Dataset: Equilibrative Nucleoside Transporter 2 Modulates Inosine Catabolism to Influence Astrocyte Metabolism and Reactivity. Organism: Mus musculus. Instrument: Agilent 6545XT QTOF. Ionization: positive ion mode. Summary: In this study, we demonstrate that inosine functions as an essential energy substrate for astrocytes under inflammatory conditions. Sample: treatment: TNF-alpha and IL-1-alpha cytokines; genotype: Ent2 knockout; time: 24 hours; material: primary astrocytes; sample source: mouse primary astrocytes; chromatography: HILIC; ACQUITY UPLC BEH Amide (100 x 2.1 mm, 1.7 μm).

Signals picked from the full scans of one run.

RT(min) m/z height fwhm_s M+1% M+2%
2.80 91.054 7.9e2 9 - -
2.80 130.098 7.7e2 2 - -
2.80 166.060 3.6e2 7 - -
2.80 82.914 3.3e2 4 - -
2.80 180.102 3.2e2 4 - -
2.81 208.180 1.1e3 3 - -
2.81 98.060 6.3e2 3 - -
2.81 342.235 4.5e2 15 - -
2.81 113.071 4.3e2 2 - -
2.82 435.986 4.5e2 9 - -
2.82 335.106 3.8e2 2 - -
2.82 105.954 3.4e2 7 - -
2.82 237.195 3.3e2 3 - -
2.82 310.966 3.1e2 3 - -
2.83 297.165 6.4e2 6 - -
2.83 201.159 6.2e2 2 - -
2.83 55.054 5.4e2 7 - -
2.83 140.125 4.9e2 16 - -
2.83 94.065 3.6e2 5 - -
2.84 185.960 1.3e3 20 - -
2.84 196.144 7.9e2 10 - -
2.84 128.126 5.0e2 9 - -
2.84 463.978 3.3e2 2 - -
2.84 479.951 3.0e2 3 - -
2.85 145.050 1.3e3 2 - -
2.85 316.982 6.8e2 6 - -
2.85 332.955 5.1e2 10 - -
2.85 441.995 4.5e2 9 - -
2.85 288.983 4.3e2 7 - -
2.91 157.097 9.8e2 3 - -
2.92 138.055 8.7e2 3 - -
2.92 262.164 6.8e2 3 - -
2.93 342.232 6.0e2 3 - -
2.94 136.075 1.6e3 4 - -
2.94 165.054 1.0e3 4 - -
2.94 91.054 6.3e2 5 - -
2.94 121.040 5.7e2 5 - -
2.95 182.082 1.1e3 4 - -
2.95 457.965 3.9e2 3 - -
2.95 200.095 1.3e3 7 - -
2.95 156.113 6.3e2 8 - -
2.95 130.159 5.9e2 22 - -
2.95 226.091 5.7e2 10 - -
2.95 310.965 5.0e2 6 - -
2.95 57.034 3.5e2 4 - -
2.95 463.977 3.1e2 3 - -
2.96 144.102 1.6e3 5 - -
2.96 241.154 1.3e3 24 - -
2.96 93.011 9.8e2 6 - -
2.96 297.163 4.8e2 6 - -
2.96 441.993 3.7e2 4 - -
2.97 168.043 4.2e2 10 - -
2.97 142.035 3.9e2 4 - -
2.97 77.038 3.7e2 5 - -
2.97 139.075 2.8e2 2 - -
2.98 125.107 1.3e3 24 - -
2.98 113.115 8.8e2 23 - -
2.98 104.082 8.1e2 4 - -
2.98 273.007 6.7e2 3 - -
2.98 103.086 5.5e2 4 - -
2.98 361.190 5.2e2 6 - -
2.98 81.070 4.2e2 4 - -
2.98 294.994 3.9e2 6 - -
2.98 359.123 3.7e2 5 - -
2.98 152.070 3.4e2 5 - -
2.98 160.098 3.4e2 3 - -
2.98 217.230 3.0e2 5 - -
2.99 141.065 1.6e3 5 - -
2.99 73.085 1.4e3 24 - -
2.99 196.144 1.0e3 9 - -
2.99 435.983 5.4e2 6 - -
2.99 262.122 4.7e2 4 - -
2.99 95.086 4.3e2 3 - -
2.99 116.126 4.0e2 10 - -
2.99 225.206 3.8e2 5 - -
2.99 162.113 3.6e2 9 - -
2.99 115.076 3.4e2 4 - -
2.99 201.100 2.7e2 4 - -
3.00 122.081 8.2e2 7 - -
3.00 113.060 5.4e2 4 - -
3.00 125.071 4.8e2 21 - -
3.00 545.026 3.8e2 5 - -
3.00 167.107 3.3e2 5 - -
3.00 138.066 9.1e2 4 - -
3.00 104.071 8.3e2 7 - -
3.00 106.087 5.4e2 8 - -
3.00 189.018 5.2e2 12 - -
3.00 101.060 4.2e2 5 - -
3.00 213.207 4.1e2 6 - -
3.00 156.149 3.8e2 6 - -
3.00 223.977 3.6e2 3 - -
3.01 83.911 1.2e3 23 - -
3.01 219.043 3.8e2 3 - -
3.01 114.066 3.6e2 4 - -
3.01 296.243 3.2e2 5 - -
3.01 121.101 2.4e2 5 - -
3.02 795.055 5.9e2 5 - -
3.02 670.040 4.4e2 7 - -
3.02 99.044 3.9e2 4 - -
3.02 122.096 2.5e2 4 - -
3.03 85.910 4.6e2 20 - -
3.04 648.059 6.8e2 6 - -
3.04 539.019 4.6e2 7 - -
3.04 898.085 3.1e2 3 - -
3.05 751.092 9.2e2 3 - -
3.05 628.075 5.6e2 3 - -
3.05 228.116 3.8e2 4 - -
3.05 387.035 3.7e2 2 - -
3.05 398.030 1.8e3 7 - -
3.05 376.050 1.4e3 4 - -
3.05 876.107 7.9e2 3 - -
3.05 1023.101 6.8e2 3 40 -
3.05 108.995 3.9e2 2 - -
3.05 1143.159 3.3e2 2 - -
3.05 1148.116 3.0e2 2 - -
3.06 585.552 3.4e2 3 - -
3.07 288.983 8.8e2 12 - -
3.07 273.015 8.6e2 8 - -
3.07 283.175 4.2e2 6 - -
3.08 163.971 1.4e3 14 - -
3.08 186.087 1.3e3 8 - -
3.08 120.102 1.2e3 10 - -
3.08 413.998 8.5e2 9 - -
3.08 129.102 6.2e2 12 - -
3.08 183.059 4.8e2 11 - -
3.09 420.013 7.6e2 3 - -
3.09 435.984 4.2e2 2 - -
3.10 112.076 1.4e3 7 - -
3.10 131.117 1.2e3 5 - -
3.10 123.055 1.2e3 10 - -
3.10 248.149 1.2e3 9 - -
3.10 294.998 5.7e2 2 - -
3.10 316.981 5.3e2 3 - -
3.10 310.964 4.8e2 3 - -
3.10 332.956 3.9e2 2 - -
3.10 186.160 1.2e3 5 - -
3.10 134.118 1.1e3 10 - -
3.10 185.960 1.1e3 4 - -
3.11 59.060 1.4e3 17 - -
3.11 113.060 4.5e2 4 - -
3.12 83.999 6.1e2 12 - -
3.12 202.180 5.8e2 22 - -
3.12 102.091 5.4e2 13 - -
3.13 92.050 1.4e3 6 - -
3.13 93.057 5.0e2 10 - -
3.13 125.025 4.4e2 12 - -
3.13 217.230 2.8e2 5 - -
3.14 143.018 9.4e2 12 - -
3.14 261.174 5.4e2 21 - -
3.14 304.169 4.1e2 5 - -
3.14 148.097 4.0e2 10 - -
3.15 90.091 1.4e3 6 - -
3.15 202.101 9.4e2 4 - -
3.15 128.126 8.4e2 16 - -
3.15 75.092 6.8e2 13 - -
3.15 93.070 5.2e2 14 - -
3.15 87.099 4.2e2 7 - -
3.15 124.076 4.5e2 3 - -
3.15 140.002 4.0e2 11 - -
3.15 91.054 3.7e2 11 - -
3.15 80.050 3.6e2 5 - -
3.15 81.913 2.9e2 4 - -
3.15 242.157 2.3e2 5 - -
3.16 110.071 7.7e2 13 - -
3.16 296.243 4.3e2 14 - -
3.16 198.086 4.3e2 4 - -
3.16 229.229 3.1e2 12 - -
3.16 237.196 2.8e2 3 - -
3.17 108.080 3.6e2 14 - -
3.18 211.069 1.6e3 5 - -
3.18 158.092 1.2e3 8 - -
3.18 173.147 7.7e2 6 - -
3.18 84.996 5.2e2 13 - -
3.18 100.076 5.2e2 21 - -
3.18 229.155 5.1e2 21 - -
3.18 147.077 5.0e2 8 - -
3.18 114.066 4.9e2 9 - -
3.18 142.035 4.6e2 12 - -
3.18 156.077 4.3e2 3 - -
3.18 184.180 3.3e2 18 - -
3.18 180.978 2.7e2 5 - -
3.19 83.060 1.5e3 13 - -
3.19 101.008 1.0e3 13 - -
3.19 97.065 9.5e2 12 - -
3.19 95.086 4.8e2 11 - -
3.19 164.127 4.8e2 11 - -
3.19 189.086 4.4e2 3 - -
3.19 330.232 4.3e2 20 - -
3.19 122.097 3.6e2 9 - -
3.19 307.249 3.5e2 6 - -
3.19 56.049 3.4e2 7 - -
3.20 96.080 1.3e3 16 - -
3.20 113.071 1.4e3 6 - -
3.20 194.102 1.3e3 8 - -
3.20 142.142 9.0e2 15 - -
3.20 160.041 7.4e2 5 - -
3.20 112.088 3.9e2 3 - -
3.20 225.206 3.7e2 11 - -
3.20 152.070 3.6e2 13 - -
3.20 118.076 3.4e2 9 - -
3.20 149.023 3.1e2 9 - -
3.21 86.060 1.4e3 13 - -
3.21 99.081 1.4e3 11 - -
3.21 335.106 1.0e3 5 - -
3.21 123.081 9.2e2 12 - -
3.21 210.196 4.9e2 21 - -
3.21 156.149 4.6e2 11 - -
3.21 101.071 4.6e2 5 - -
3.21 115.076 4.3e2 7 - -
3.22 157.169 5.5e2 14 - -
3.22 262.981 5.4e2 8 - -
3.22 167.107 4.6e2 10 - -
3.22 139.050 4.3e2 10 - -
3.22 79.054 3.4e2 8 - -
3.22 199.197 3.4e2 9 - -
3.23 82.065 1.5e3 22 - -
3.23 187.108 9.8e2 4 - -
3.23 109.076 7.5e2 10 - -
3.23 103.086 7.0e2 11 - -
3.23 158.997 6.8e2 13 - -
3.23 140.126 6.0e2 11 - -
3.23 121.102 4.2e2 13 - -
3.24 128.953 1.8e3 9 - -
3.24 127.050 1.0e3 4 - -
3.24 143.081 4.5e2 4 - -
3.24 101.060 4.3e2 8 - -
3.24 119.088 3.2e2 10 - -
3.24 126.103 2.8e2 3 - -
3.25 99.044 5.7e2 11 - -
3.25 399.346 3.8e2 10 - -
3.25 186.197 3.8e2 5 - -
3.25 128.070 3.8e2 9 - -
3.25 237.195 3.0e2 4 - -
3.25 103.955 1.0e3 12 - -
3.25 194.117 1.0e3 14 - -
3.25 99.099 9.6e2 14 - -
3.25 98.060 9.3e2 13 - -
3.25 153.138 7.3e2 23 - -
3.25 201.101 4.5e2 9 - -
3.25 340.106 3.3e2 2 - -
3.26 244.158 4.1e2 4 - -
3.27 246.108 1.4e3 5 - -
3.27 144.927 1.4e3 9 - -
3.27 214.154 1.2e3 4 - -
3.27 236.148 1.2e3 6 - -
3.27 268.090 1.0e3 3 - -
3.27 100.040 9.2e2 3 - -
3.27 169.096 6.3e2 4 - -
3.27 55.054 5.5e2 6 - -
3.27 229.082 4.9e2 3 - -
3.27 71.068 3.6e2 6 - -
3.28 97.076 1.6e3 15 - -
3.28 143.154 8.9e2 15 - -
3.28 222.113 5.8e2 22 - -
3.28 77.038 5.0e2 14 - -
3.28 76.076 3.5e2 2 - -
3.29 95.060 1.4e3 2 - -
3.29 172.181 6.9e2 23 - -
3.30 452.698 1.5e3 2 - -
3.30 213.208 4.1e2 14 - -
3.31 316.785 9.9e2 2 - -
3.32 412.764 1.8e3 2 - -
3.32 510.740 1.7e3 2 - -
3.32 428.794 1.4e3 2 - -
3.32 191.982 1.0e3 2 - -
3.32 512.737 7.4e2 2 - -
3.32 430.792 5.8e2 2 - -
3.32 218.942 5.5e2 2 - -
3.32 332.816 5.5e2 2 - -
3.33 330.817 1.6e3 3 - -
3.33 526.772 1.6e3 2 - -
3.33 608.717 1.4e3 2 - -
3.33 706.693 1.1e3 2 40 82
3.33 180.872 9.2e2 4 - -
3.33 610.714 8.2e2 2 - -
3.33 528.769 7.5e2 2 - -
3.33 626.746 7.2e2 2 - -
3.33 316.919 7.1e2 4 - -
3.33 512.873 4.2e2 2 - -
3.34 486.836 1.7e3 4 - -
3.34 192.906 1.6e3 4 - -
3.34 374.827 1.5e3 4 - -
3.34 804.670 1.3e3 3 51 108
3.34 584.812 1.2e3 4 - -
3.34 624.747 9.8e2 3 - -
3.34 902.646 7.4e2 3 90 110
3.34 488.835 7.2e2 4 - -
3.34 292.881 7.1e2 4 - -
3.34 756.681 6.3e2 2 - -
3.34 722.724 6.0e2 2 - -
3.34 572.778 4.9e2 4 - -
3.34 855.652 3.9e2 2 - -
3.34 194.905 3.5e2 2 - -
3.34 735.714 3.1e2 2 - -
3.35 137.944 1.6e3 19 - -
3.35 1100.596 1.1e3 3 29 43
3.35 768.728 8.9e2 5 - -
3.35 785.702 7.7e2 2 56 -
3.35 670.753 7.4e2 4 - -
3.35 1002.618 7.1e2 3 - -
3.35 1098.599 6.8e2 3 60 -
3.35 586.810 6.6e2 4 - -
3.35 1000.623 6.1e2 2 - -
3.35 736.711 4.6e2 2 76 -
3.35 931.668 4.2e2 2 - -
3.35 854.656 3.9e2 2 - -
3.35 882.680 3.8e2 2 - -
3.35 883.678 6.7e2 3 70 -
3.35 834.689 5.8e2 3 68 -
3.35 932.666 5.1e2 3 59 -
3.35 388.860 4.6e2 3 - -
3.35 1198.573 4.4e2 2 - -
3.35 814.722 4.2e2 4 - -
3.35 784.702 3.9e2 3 - -
3.35 1129.618 2.7e2 3 - -
3.36 1058.665 1.8e3 6 33 -
3.36 912.699 8.2e2 3 58 -
3.36 1062.657 8.0e2 7 - -
3.36 866.707 7.3e2 4 - -
3.36 238.913 7.3e2 22 - -
3.36 981.653 4.8e2 3 86 -
3.36 911.701 3.8e2 3 - -
3.36 815.719 3.7e2 2 - -
3.37 1158.640 1.8e3 7 - -
3.37 335.895 9.7e2 22 - -
3.37 1160.636 6.7e2 6 - -
3.37 434.867 4.3e2 22 - -
3.37 1109.651 3.5e2 3 - -
3.37 913.199 2.5e2 3 - -
3.38 336.890 1.6e3 23 - -
3.38 728.796 9.9e2 16 - -
3.38 1256.615 6.9e2 7 - -
3.38 1011.673 4.6e2 3 - -
3.39 1156.642 1.4e3 8 43 -
3.39 1254.617 4.6e2 10 - -
3.39 1010.674 4.3e2 5 - -
3.39 1137.673 3.0e2 4 - -
3.40 1159.640 5.2e2 8 - -
3.40 1108.652 3.2e2 3 - -
3.40 921.755 9.2e2 21 - -
3.40 1021.729 5.1e2 21 - -
3.40 1354.591 3.0e2 3 - -
3.40 1258.614 2.9e2 3 - -
3.42 823.779 1.1e3 15 - -
3.42 1022.726 6.8e2 22 - -
3.43 140.937 3.7e2 17 - -
3.43 1452.569 3.3e2 5 - -
3.45 1116.706 1.4e3 21 - -
3.45 1187.660 2.6e2 3 - -
3.45 1068.716 2.3e2 11 - -
3.47 1118.705 1.4e3 21 - -
3.47 1019.731 7.3e2 21 - -
3.47 1214.682 6.3e2 21 - -
3.50 1117.706 6.7e2 21 - -
3.50 1119.705 5.0e2 20 105 -
3.50 1314.657 3.5e2 18 - -
3.51 1312.657 2.6e2 4 - -
3.52 1216.681 7.6e2 21 - -
3.55 1166.693 4.1e2 19 91 -
3.61 1217.681 3.3e2 14 - -
3.66 1412.633 3.7e2 17 - -
3.66 1218.679 3.2e2 19 - -
3.68 1215.682 4.1e2 18 - -
3.74 1002.756 7.7e2 5 - -
3.74 1200.705 2.9e2 4 - -
3.75 1004.754 5.7e2 5 - -
3.75 1100.732 4.1e2 4 - -
3.76 808.801 1.0e3 5 - -
3.76 1198.709 3.0e2 4 - -
3.77 710.825 8.4e2 5 - -
3.77 906.778 7.9e2 5 - -
3.78 708.826 1.8e3 5 - -
3.78 904.779 1.1e3 5 - -
3.78 1102.729 3.9e2 4 - -
3.79 806.803 1.6e3 5 17 -
3.79 514.871 1.7e3 5 - -
3.79 416.895 1.1e3 4 - -
3.79 888.805 9.3e2 3 - -
3.79 986.781 5.5e2 3 - -
3.79 988.779 4.6e2 3 - -
3.79 614.846 3.4e2 4 - -
3.80 692.852 1.6e3 2 - -
3.80 790.828 1.6e3 3 - -
3.80 498.897 1.3e3 1 - -
3.80 596.875 1.2e3 2 - -
3.81 302.944 1.5e3 1 - -
3.81 220.941 1.3e3 2 - -
3.82 874.965 1.8e3 2 - -
3.84 981.996 3.8e2 3 - -
3.84 892.005 3.5e2 2 - -
3.85 933.006 4.8e2 2 - -
3.85 974.007 3.7e2 2 - -
3.86 1089.025 1.4e3 3 28 -
3.86 1171.027 1.0e3 3 31 -
3.86 1187.002 6.3e2 3 - -
3.86 989.983 2.6e2 3 - -
3.87 1022.997 1.4e3 4 35 -
3.87 1104.999 1.0e3 4 34 -
3.87 1202.974 4.8e2 3 - -
3.87 1030.983 3.7e2 3 - -
